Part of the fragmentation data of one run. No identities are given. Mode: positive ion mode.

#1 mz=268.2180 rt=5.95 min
251.235 = 100, 230.132 = 71, 135.112 = 59, 183.112 = 51, 143.087 = 46, 209.130 = 44, 211.111 = 32, 187.002 = 31, 137.134 = 31, 250.168 = 26,
223.145 = 25, 161.134 = 24, 149.138 = 23, 249.167 = 23, 197.132 = 23, 234.241 = 22, 229.037 = 20, 235.146 = 20, 109.099 = 19, 254.164 = 19,
241.170 = 18, 242.195 = 18

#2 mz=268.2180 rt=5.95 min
251.240 = 100, 249.165 = 86, 157.099 = 73, 228.236 = 71, 225.132 = 71, 233.221 = 65, 253.161 = 63, 250.165 = 60, 230.140 = 59, 211.151 = 58,
189.112 = 56, 235.149 = 55, 229.114 = 48, 225.164 = 45, 227.039 = 42, 223.157 = 42, 105.071 = 40, 159.079 = 38, 187.147 = 38, 239.180 = 35

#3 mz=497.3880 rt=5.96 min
160.076 = 100, 480.383 = 17, 161.080 = 11, 481.387 = 6, 132.082 = 3, 481.340 = 2

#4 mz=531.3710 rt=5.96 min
276.269 = 100, 277.272 = 24, 259.243 = 17, 176.071 = 4

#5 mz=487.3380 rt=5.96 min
449.303 = 100, 447.288 = 49, 448.289 = 12, 450.306 = 6

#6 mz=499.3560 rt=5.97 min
160.076 = 100, 161.080 = 42, 481.382 = 33, 480.374 = 9, 481.344 = 7, 483.357 = 7, 461.307 = 6, 460.199 = 6, 162.084 = 6, 482.350 = 5,
132.077 = 4, 483.316 = 4, 482.323 = 4, 482.390 = 4, 236.144 = 4, 178.105 = 3, 461.205 = 3, 133.088 = 3, 479.906 = 3, 295.120 = 2

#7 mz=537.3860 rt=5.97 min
537.392 = 100, 260.143 = 1, 496.306 = 1, 495.295 = 1, 496.344 = 1, 260.132 = 1, 499.309 = 1, 497.290 = 1

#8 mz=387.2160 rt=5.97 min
347.165 = 100, 345.152 = 48, 319.210 = 40, 347.273 = 39, 387.219 = 38, 277.195 = 35, 348.179 = 27, 346.176 = 26, 134.062 = 25, 346.142 = 22,
303.213 = 21, 346.158 = 19, 344.294 = 18, 237.129 = 17, 107.086 = 16, 347.195 = 14, 183.121 = 14

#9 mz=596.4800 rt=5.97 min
396.381 = 100, 368.355 = 85, 411.203 = 58, 371.231 = 49, 133.087 = 38, 397.390 = 35, 581.429 = 34, 160.076 = 26, 555.297 = 26, 272.250 = 26,
520.401 = 26, 276.264 = 24, 538.447 = 23, 425.291 = 23, 410.283 = 22, 326.121 = 22, 412.206 = 22, 369.355 = 22, 334.175 = 21, 567.322 = 20

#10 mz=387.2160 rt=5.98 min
347.168 = 100, 345.183 = 72, 345.152 = 57, 303.214 = 55, 134.063 = 48, 183.119 = 47, 346.161 = 43, 348.175 = 30, 348.284 = 30, 269.069 = 29,
213.165 = 29, 305.200 = 29, 373.288 = 29, 349.154 = 28, 358.134 = 25, 370.276 = 24, 371.197 = 24

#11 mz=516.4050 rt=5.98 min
160.077 = 100, 498.401 = 14, 161.079 = 13, 497.411 = 10, 499.400 = 5, 160.183 = 3, 177.103 = 3, 132.081 = 2

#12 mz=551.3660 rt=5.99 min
160.080 = 100

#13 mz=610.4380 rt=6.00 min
610.445 = 100, 564.338 = 56, 565.340 = 32, 572.520 = 27, 592.434 = 20, 532.310 = 10, 583.412 = 9, 566.337 = 9, 569.332 = 8, 534.322 = 6,
563.325 = 6, 568.336 = 6, 310.071 = 5, 308.164 = 5, 591.375 = 5, 582.352 = 4, 593.448 = 4, 565.392 = 4, 296.061 = 4, 379.151 = 3,
337.096 = 3, 509.484 = 3

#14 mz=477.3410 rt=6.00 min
477.338 = 100, 279.059 = 36, 251.039 = 29, 449.390 = 27, 389.172 = 27, 450.380 = 23, 295.073 = 21, 207.011 = 20, 433.239 = 20, 462.344 = 18,
449.365 = 17, 279.074 = 16, 446.310 = 15, 209.012 = 14, 463.332 = 14, 253.038 = 14, 295.052 = 14, 296.083 = 14, 436.280 = 14, 461.347 = 13,
160.077 = 13, 199.080 = 13

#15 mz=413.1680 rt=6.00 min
331.173 = 100, 377.676 = 32, 395.284 = 27, 371.273 = 25, 289.177 = 24, 367.352 = 24, 375.221 = 23, 394.181 = 21, 315.091 = 20, 375.238 = 20,
133.083 = 20, 333.171 = 20, 396.288 = 20, 334.156 = 19, 340.105 = 19, 328.144 = 19, 397.299 = 19, 345.186 = 19

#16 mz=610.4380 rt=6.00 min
610.443 = 100, 572.520 = 67, 564.337 = 35, 565.333 = 27, 592.429 = 16, 593.435 = 10, 566.332 = 9, 583.409 = 9, 592.458 = 8, 595.410 = 8,
571.528 = 7, 239.140 = 6, 298.186 = 6, 569.338 = 5, 563.400 = 5, 565.378 = 5, 574.432 = 5, 594.455 = 4, 436.387 = 4, 592.357 = 4,
562.316 = 4, 578.380 = 4

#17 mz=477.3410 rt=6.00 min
477.347 = 100, 449.372 = 51, 433.248 = 51, 418.327 = 39, 251.042 = 34, 462.342 = 32, 207.015 = 32, 160.080 = 29, 295.071 = 29, 279.063 = 28,
446.303 = 27, 435.236 = 23, 445.301 = 23, 162.989 = 22, 463.347 = 21, 438.292 = 20, 434.307 = 20, 417.717 = 20, 418.306 = 20, 401.315 = 20,
434.252 = 19, 319.070 = 19

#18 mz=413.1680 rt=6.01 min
367.356 = 100, 331.173 = 16, 160.078 = 14, 413.169 = 12, 368.356 = 9, 370.255 = 9, 177.161 = 8, 395.292 = 8, 371.272 = 8, 397.237 = 7

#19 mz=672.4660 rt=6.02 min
672.464 = 100, 631.397 = 8, 654.450 = 8, 655.453 = 5, 263.139 = 3, 393.224 = 2, 657.465 = 2, 631.457 = 2, 187.089 = 2, 374.209 = 2,
656.489 = 2, 634.360 = 2, 613.278 = 2, 505.190 = 2, 529.388 = 2, 285.185 = 2, 375.216 = 2, 356.253 = 1, 625.387 = 1, 261.221 = 1,
525.323 = 1, 612.490 = 1

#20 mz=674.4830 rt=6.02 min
674.479 = 100, 656.473 = 2, 658.470 = 2, 659.484 = 2, 641.503 = 2, 655.438 = 1, 643.376 = 1, 656.393 = 1, 389.079 = 1, 658.413 = 1,
657.353 = 1, 630.448 = 1, 203.086 = 1, 568.438 = 1, 629.409 = 1, 263.142 = 1, 496.302 = 1, 549.236 = 1, 269.202 = 1, 657.442 = 1,
658.522 = 1, 515.392 = 1

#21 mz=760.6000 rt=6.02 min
184.074 = 100, 760.605 = 45, 86.098 = 10, 125.000 = 6, 185.080 = 5, 498.369 = 4

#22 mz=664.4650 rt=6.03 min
664.465 = 100, 607.392 = 65, 608.397 = 43, 551.330 = 35, 552.334 = 14, 609.399 = 6, 495.267 = 5, 621.469 = 5, 496.279 = 3, 553.335 = 2,
635.512 = 2, 647.463 = 2, 607.472 = 2, 624.305 = 2, 589.423 = 2, 521.030 = 2, 351.248 = 2, 237.101 = 2, 649.415 = 2, 646.460 = 2,
577.081 = 2, 439.197 = 2

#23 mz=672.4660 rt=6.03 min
654.451 = 100, 670.481 = 45, 655.453 = 33, 656.503 = 18, 654.490 = 16, 531.426 = 15, 313.140 = 14, 296.133 = 12, 395.141 = 12, 428.207 = 11,
316.172 = 11, 657.478 = 11, 389.301 = 10, 297.124 = 10, 223.170 = 9, 418.233 = 9, 642.530 = 9, 487.384 = 9, 526.351 = 9

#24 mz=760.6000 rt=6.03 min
184.073 = 100, 760.602 = 77, 185.077 = 7, 125.001 = 7, 498.378 = 5, 86.096 = 4

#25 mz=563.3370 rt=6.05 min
535.408 = 100, 276.272 = 89, 441.799 = 85, 160.075 = 74, 548.364 = 72, 545.368 = 55, 545.336 = 54, 331.212 = 50

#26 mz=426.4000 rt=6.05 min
367.358 = 100, 368.360 = 31, 409.312 = 8, 369.361 = 7, 303.198 = 5, 285.186 = 4, 407.297 = 4, 408.301 = 3, 191.080 = 3, 385.310 = 2

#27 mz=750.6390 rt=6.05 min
488.394 = 100, 480.367 = 21, 489.404 = 19, 498.385 = 19, 470.381 = 15, 236.150 = 11, 498.361 = 9, 717.510 = 8, 733.494 = 6, 666.381 = 5,
355.133 = 4

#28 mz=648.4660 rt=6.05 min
648.467 = 100, 603.401 = 1, 629.377 = 1, 560.439 = 1, 633.419 = 1, 611.415 = 1, 160.078 = 1, 631.448 = 1, 632.472 = 1, 407.311 = 1,
606.417 = 1, 630.439 = 1, 184.073 = 1, 630.501 = 1, 489.370 = 1, 624.513 = 1, 197.135 = 1, 633.456 = 1, 631.490 = 1, 159.072 = 1

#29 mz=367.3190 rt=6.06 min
326.966 = 100, 330.288 = 62, 296.256 = 56, 285.099 = 55, 329.162 = 53, 330.032 = 52, 351.194 = 46, 123.118 = 45, 330.172 = 44, 311.177 = 43,
135.118 = 42

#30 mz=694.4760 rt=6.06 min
694.468 = 100, 141.048 = 55, 377.316 = 27, 675.532 = 26, 605.346 = 24, 615.441 = 21, 201.046 = 14, 679.459 = 12, 675.447 = 12, 378.324 = 11,
656.255 = 9, 272.086 = 9, 440.227 = 8, 676.441 = 8, 676.480 = 8, 143.043 = 7, 613.426 = 7, 293.220 = 7, 677.404 = 6, 654.262 = 6,
416.216 = 6, 539.463 = 6

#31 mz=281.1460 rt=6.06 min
267.175 = 100, 202.047 = 58, 252.126 = 48, 241.122 = 36, 225.127 = 24, 201.054 = 19, 187.107 = 17, 159.090 = 17, 241.105 = 16, 231.113 = 15,
239.902 = 14, 251.147 = 14, 186.093 = 13, 243.119 = 13, 264.123 = 11, 242.128 = 11, 265.154 = 11, 221.136 = 11, 211.139 = 10, 241.887 = 10,
222.123 = 10

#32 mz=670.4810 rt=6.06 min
266.116 = 100, 652.450 = 75, 654.456 = 73, 629.176 = 70, 609.371 = 66, 300.295 = 61, 653.454 = 50, 654.421 = 49, 275.102 = 46, 655.449 = 46,
652.382 = 45, 660.447 = 43, 629.394 = 42, 267.120 = 37, 595.330 = 36, 551.339 = 35, 467.364 = 34, 107.085 = 33, 392.277 = 33, 145.077 = 33,
542.350 = 32, 579.351 = 30

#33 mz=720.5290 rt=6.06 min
720.519 = 100, 688.493 = 45, 141.049 = 31, 689.497 = 19, 126.026 = 15, 460.367 = 4, 703.496 = 4, 383.083 = 4, 702.473 = 3, 143.049 = 3,
676.465 = 3, 142.052 = 3, 169.075 = 3, 313.277 = 3, 703.547 = 2, 99.095 = 2, 676.575 = 2, 690.455 = 2, 461.359 = 2, 689.420 = 2,
353.157 = 2, 128.019 = 2

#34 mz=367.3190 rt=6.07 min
272.255 = 100, 285.108 = 90, 285.092 = 78, 326.954 = 64, 327.969 = 63, 328.149 = 55, 329.107 = 54, 324.990 = 52, 286.110 = 40, 79.054 = 38,
327.073 = 38, 69.069 = 32, 327.132 = 32, 311.181 = 31, 325.141 = 30, 294.152 = 29

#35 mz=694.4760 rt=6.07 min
201.054 = 100, 377.308 = 93, 675.531 = 80, 692.542 = 72, 615.434 = 69, 377.326 = 61, 632.430 = 53, 678.391 = 51, 678.451 = 45, 674.536 = 42,
652.342 = 41, 614.429 = 37, 190.092 = 37, 676.444 = 35, 661.464 = 35, 662.460 = 34, 141.048 = 32, 614.398 = 32, 293.237 = 32, 348.155 = 31,
297.146 = 31, 287.186 = 31

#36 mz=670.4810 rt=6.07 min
670.485 = 100, 595.347 = 38, 655.463 = 23, 609.367 = 15, 300.296 = 12, 655.399 = 12, 237.161 = 12, 654.450 = 12, 415.286 = 12, 655.353 = 11,
623.388 = 11, 652.419 = 11, 296.131 = 11, 632.296 = 10, 637.402 = 9, 653.464 = 9, 160.077 = 9, 652.466 = 9, 60.046 = 9, 494.331 = 8,
609.402 = 8, 651.361 = 8

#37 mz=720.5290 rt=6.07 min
720.520 = 100, 688.495 = 62, 141.046 = 27, 689.504 = 21, 460.363 = 11, 346.182 = 9, 169.075 = 9, 126.026 = 8, 557.394 = 7, 701.464 = 7,
703.487 = 7, 687.440 = 7, 689.479 = 7, 680.550 = 7, 703.445 = 6, 694.469 = 6, 701.393 = 6, 660.498 = 6, 431.743 = 6, 675.376 = 6,
681.326 = 5, 705.449 = 5

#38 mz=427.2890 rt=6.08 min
367.357 = 100, 409.312 = 92, 285.182 = 52, 303.192 = 46, 408.296 = 41, 286.188 = 30, 368.363 = 25, 410.313 = 25, 133.101 = 15, 163.148 = 13,
339.228 = 12, 387.175 = 11, 257.225 = 11, 345.133 = 10, 391.300 = 10, 388.174 = 10, 147.118 = 9, 304.189 = 8, 191.104 = 8, 245.156 = 8,
322.228 = 7, 398.332 = 7

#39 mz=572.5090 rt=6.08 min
547.408 = 100, 371.239 = 46, 277.157 = 46, 555.382 = 43, 295.172 = 33, 511.399 = 33, 202.084 = 29, 296.167 = 28, 554.512 = 27, 555.406 = 25,
529.394 = 24, 556.353 = 23, 557.389 = 23, 554.407 = 23, 529.362 = 22, 277.144 = 22, 291.176 = 21, 553.378 = 21, 556.382 = 18

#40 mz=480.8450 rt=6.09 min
160.076 = 100, 283.173 = 40, 463.307 = 39, 479.314 = 38, 89.061 = 29, 465.351 = 26, 472.351 = 25, 450.298 = 23, 442.242 = 23, 133.088 = 23,
174.057 = 20, 462.317 = 17, 161.075 = 15, 193.093 = 15, 466.326 = 13, 434.304 = 13, 177.110 = 13, 439.173 = 12, 462.298 = 12

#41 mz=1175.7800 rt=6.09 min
575.301 = 100, 803.444 = 80, 668.118 = 46, 1121.335 = 42, 1175.773 = 38, 760.604 = 35, 989.576 = 32, 576.317 = 32, 611.429 = 29, 1013.628 = 27,
355.227 = 25, 761.602 = 24, 754.284 = 23, 1143.862 = 23, 751.486 = 22, 401.091 = 22, 1144.739 = 21, 971.552 = 21, 1173.649 = 20, 887.330 = 19,
574.272 = 19, 683.312 = 19

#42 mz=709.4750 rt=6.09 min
677.405 = 100, 340.320 = 93, 678.402 = 35, 625.420 = 32, 707.492 = 30, 622.440 = 27, 624.426 = 24, 664.451 = 20, 474.369 = 20, 341.331 = 19,
677.466 = 19, 368.043 = 19, 192.171 = 18, 663.459 = 18

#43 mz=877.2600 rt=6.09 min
622.433 = 100, 594.971 = 89, 594.472 = 69, 276.272 = 54, 624.433 = 53, 623.440 = 53, 548.498 = 43, 595.972 = 38, 604.426 = 37, 595.480 = 34,
594.988 = 31, 596.469 = 30, 606.421 = 30, 530.490 = 28, 625.427 = 25, 595.459 = 22, 875.672 = 19, 442.248 = 19, 875.629 = 18, 368.311 = 16,
531.497 = 15, 549.511 = 13

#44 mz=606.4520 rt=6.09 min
566.232 = 100, 267.112 = 43, 567.233 = 39, 551.332 = 38, 573.379 = 22, 495.258 = 17, 160.077 = 17, 522.235 = 16, 552.328 = 14, 476.239 = 13,
568.245 = 13, 591.407 = 12, 523.247 = 11, 255.107 = 10, 320.249 = 10, 477.246 = 9, 430.319 = 9, 328.139 = 9, 522.259 = 8, 575.400 = 8,
309.188 = 8, 590.479 = 8

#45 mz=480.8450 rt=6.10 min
355.219 = 100, 160.074 = 61, 283.175 = 53, 479.324 = 51, 89.059 = 45, 133.085 = 43, 442.242 = 35, 465.348 = 32, 463.307 = 29, 439.171 = 27,
202.084 = 25, 463.339 = 20, 442.264 = 19, 177.113 = 18, 465.322 = 18, 441.168 = 18, 174.050 = 17, 466.324 = 15, 202.098 = 13, 451.382 = 12

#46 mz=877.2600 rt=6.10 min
594.473 = 100, 276.272 = 88, 595.475 = 85, 594.978 = 68, 622.436 = 58, 548.502 = 41, 624.435 = 40, 604.426 = 35, 623.431 = 30, 530.494 = 28,
595.970 = 25, 625.426 = 21, 442.243 = 19, 875.689 = 19, 531.496 = 19, 549.506 = 18, 626.432 = 17, 596.474 = 16, 605.418 = 14, 277.263 = 14,
259.242 = 14, 623.456 = 11

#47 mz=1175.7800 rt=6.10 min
659.090 = 100, 761.588 = 99, 869.234 = 94, 272.264 = 82, 642.912 = 81, 1068.568 = 71, 144.076 = 63, 762.619 = 63, 700.358 = 62, 86.094 = 61,
178.080 = 61, 651.343 = 60, 715.453 = 57, 412.178 = 51, 1111.670 = 49, 622.432 = 47, 135.111 = 46, 781.939 = 43, 339.140 = 43, 1014.650 = 43,
499.362 = 41, 1143.715 = 41

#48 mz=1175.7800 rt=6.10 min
844.619 = 100, 761.614 = 86, 611.428 = 73, 576.398 = 70, 723.133 = 66, 585.477 = 65, 721.597 = 62, 527.276 = 55, 762.601 = 54, 521.344 = 52,
763.619 = 50, 593.208 = 49, 735.315 = 48, 1014.684 = 48, 280.178 = 46, 545.308 = 42, 628.406 = 42, 293.160 = 41, 263.166 = 41, 395.083 = 41,
377.326 = 40, 625.283 = 40

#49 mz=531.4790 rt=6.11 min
276.269 = 100, 277.271 = 24, 259.242 = 16, 260.245 = 4, 160.076 = 3

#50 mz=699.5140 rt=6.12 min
699.510 = 100, 615.435 = 2, 320.152 = 2, 365.202 = 1, 613.476 = 1, 682.490 = 1, 680.641 = 1, 207.034 = 1, 697.498 = 1, 221.054 = 1,
630.476 = 1, 202.088 = 1

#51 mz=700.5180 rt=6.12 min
700.509 = 100, 615.440 = 4, 616.437 = 3, 682.477 = 3, 89.060 = 2, 613.420 = 2, 631.435 = 1, 365.195 = 1, 459.271 = 1, 683.489 = 1,
683.453 = 1, 685.417 = 1, 221.044 = 1, 200.124 = 1, 668.463 = 1, 684.490 = 1, 613.465 = 1, 332.198 = 1, 565.401 = 1, 555.323 = 1,
359.219 = 1, 184.068 = 1

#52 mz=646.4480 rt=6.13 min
605.415 = 100, 630.413 = 76, 225.148 = 63, 160.079 = 48, 448.275 = 48, 606.415 = 44, 349.151 = 42, 630.457 = 38, 408.442 = 36, 531.130 = 36,
380.187 = 35, 498.372 = 35, 143.110 = 34, 627.509 = 33, 184.112 = 33, 629.447 = 31, 366.226 = 30, 614.436 = 28, 436.287 = 27, 604.401 = 27,
191.020 = 26, 626.414 = 26

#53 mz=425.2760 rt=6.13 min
245.153 = 100, 367.358 = 77, 163.147 = 49, 244.149 = 44, 407.296 = 41, 409.303 = 37, 381.373 = 36, 231.133 = 36, 120.081 = 31, 149.113 = 26,
391.290 = 24, 382.389 = 23, 337.183 = 22, 93.073 = 20, 397.292 = 20, 359.219 = 18, 385.292 = 18, 382.370 = 18, 337.204 = 17, 383.383 = 16,
178.083 = 16, 339.196 = 16

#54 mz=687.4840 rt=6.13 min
687.487 = 100, 685.497 = 9, 685.466 = 9, 660.497 = 6, 672.466 = 5, 89.058 = 5, 668.461 = 5, 670.463 = 5, 670.430 = 4, 252.103 = 4,
671.492 = 4, 291.177 = 4, 658.438 = 4, 279.174 = 4, 143.084 = 4, 671.409 = 3, 588.379 = 3, 661.534 = 3, 503.431 = 3, 269.198 = 3,
685.866 = 3, 670.362 = 3

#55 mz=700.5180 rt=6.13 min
700.510 = 100, 615.434 = 9, 612.460 = 9, 613.415 = 6, 567.412 = 5, 613.469 = 5, 331.200 = 4, 658.443 = 4, 681.686 = 3, 616.429 = 3,
365.215 = 3, 597.432 = 3, 622.441 = 3, 660.410 = 3, 569.391 = 3, 624.434 = 3, 274.122 = 3, 503.306 = 3, 365.196 = 3, 133.086 = 3,
686.438 = 2, 605.434 = 2

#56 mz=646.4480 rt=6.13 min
646.445 = 100, 605.412 = 40, 606.422 = 19, 627.393 = 11, 313.226 = 10, 407.227 = 9, 109.098 = 9, 629.386 = 9, 332.132 = 8, 464.330 = 7,
360.220 = 7, 607.375 = 7, 451.338 = 6, 397.249 = 6, 430.292 = 6, 253.105 = 6, 318.251 = 5, 215.077 = 5, 562.256 = 5, 339.197 = 5

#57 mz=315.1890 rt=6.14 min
215.861 = 100, 233.089 = 81, 274.213 = 73, 277.269 = 53, 143.088 = 51, 157.103 = 50, 230.066 = 49, 275.149 = 47, 275.125 = 46, 171.081 = 45,
278.092 = 44, 121.063 = 40, 276.045 = 37, 191.095 = 37, 276.258 = 35, 173.870 = 35, 165.093 = 35, 232.210 = 34, 128.108 = 33, 148.000 = 32,
185.134 = 31, 299.268 = 31

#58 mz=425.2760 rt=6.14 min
425.282 = 100, 245.152 = 66, 367.355 = 51, 244.147 = 33, 407.295 = 18, 120.084 = 16, 381.368 = 14, 163.150 = 13, 135.116 = 13, 246.160 = 13,
187.113 = 12, 408.279 = 11, 386.204 = 10, 241.154 = 8, 353.248 = 7, 337.202 = 7, 121.101 = 7, 343.136 = 7, 329.171 = 7, 368.357 = 6,
255.174 = 6, 339.193 = 6

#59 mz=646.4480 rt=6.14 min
646.443 = 100, 605.408 = 25, 606.418 = 11, 432.264 = 10, 163.110 = 6, 629.417 = 5, 81.071 = 5, 266.137 = 5, 364.196 = 5, 336.153 = 5,
365.297 = 4, 203.038 = 4, 628.350 = 4, 609.411 = 4, 237.173 = 4, 449.217 = 4, 334.232 = 4, 297.068 = 4, 616.445 = 3, 368.388 = 3,
386.132 = 3, 276.263 = 3

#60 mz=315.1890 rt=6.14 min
276.268 = 100, 297.061 = 66, 296.284 = 64, 276.127 = 44, 277.216 = 43, 215.868 = 40, 232.078 = 40, 296.162 = 39, 300.124 = 35, 232.089 = 34,
171.878 = 30, 245.049 = 30, 234.025 = 28, 276.114 = 28, 241.204 = 27, 219.113 = 26, 226.261 = 26, 256.891 = 26, 273.290 = 25, 264.152 = 22,
170.065 = 22, 274.069 = 21

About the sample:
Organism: Lecanicillium psalliotae
MS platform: Xevo TQ MS
Run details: medium: coffee; strain: H35
Title: L psaliote H35 pure compared on three substrates
